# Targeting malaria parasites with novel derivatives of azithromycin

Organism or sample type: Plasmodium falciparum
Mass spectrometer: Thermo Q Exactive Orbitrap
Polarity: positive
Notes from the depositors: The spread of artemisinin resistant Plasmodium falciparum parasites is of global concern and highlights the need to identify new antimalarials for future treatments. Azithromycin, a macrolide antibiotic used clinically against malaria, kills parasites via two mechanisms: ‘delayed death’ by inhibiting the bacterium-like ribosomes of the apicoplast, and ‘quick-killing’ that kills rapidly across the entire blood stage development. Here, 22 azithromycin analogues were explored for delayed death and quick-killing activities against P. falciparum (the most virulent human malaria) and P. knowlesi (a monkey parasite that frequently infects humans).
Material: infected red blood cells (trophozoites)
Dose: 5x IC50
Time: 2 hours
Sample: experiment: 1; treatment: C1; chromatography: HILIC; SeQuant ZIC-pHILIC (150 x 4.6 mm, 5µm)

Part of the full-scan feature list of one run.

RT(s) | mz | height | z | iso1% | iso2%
866 | 212.128 | 7.1e4 | - | - | -
866 | 212.057 | 7.1e4 | - | - | -
866 | 367.140 | 4.4e4 | - | - | -
866 | 404.213 | 1.7e5 | 1 | 30 | -
866 | 285.241 | 8.6e4 | - | - | -
866 | 302.565 | 6.8e4 | - | - | -
866 | 86.096 | 5.6e4 | - | - | -
866 | 874.559 | 5.1e4 | - | - | -
867 | 184.008 | 1.4e5 | - | - | -
867 | 304.161 | 1.1e5 | - | - | -
867 | 875.557 | 9.3e4 | 1 | 60 | 51
867 | 156.070 | 2.6e4 | - | - | -
868 | 184.096 | 1.3e5 | - | - | -
869 | 156.042 | 1.1e5 | - | - | -
870 | 425.044 | 1.4e5 | - | - | -
870 | 244.202 | 7.7e4 | - | - | -
870 | 425.166 | 7.2e4 | - | - | -
870 | 145.050 | 4.9e4 | - | - | -
870 | 254.823 | 2.7e4 | - | - | -
871 | 245.077 | 6.8e4 | - | - | -
871 | 142.047 | 5.2e4 | - | - | -
871 | 250.092 | 2.9e4 | - | - | -
872 | 248.076 | 1.8e5 | - | - | -
872 | 118.123 | 1.1e5 | - | - | -
872 | 391.283 | 1.1e5 | - | - | -
872 | 256.820 | 5.8e4 | - | - | -
873 | 206.055 | 1.3e5 | - | - | -
873 | 308.145 | 9.3e4 | - | - | -
873 | 195.032 | 5.3e4 | - | - | -
873 | 384.150 | 5.0e4 | - | - | -
873 | 198.862 | 3.0e4 | - | - | -
873 | 302.899 | 2.9e4 | - | - | -
873 | 147.065 | 2.6e4 | - | - | -
874 | 716.023 | 6.7e4 | - | - | -
874 | 268.103 | 4.9e4 | - | - | -
874 | 138.907 | 4.6e4 | - | - | -
874 | 140.903 | 4.2e4 | - | - | -
875 | 230.095 | 1.9e5 | - | - | -
875 | 474.220 | 1.8e5 | - | - | -
875 | 231.097 | 1.3e5 | - | - | -
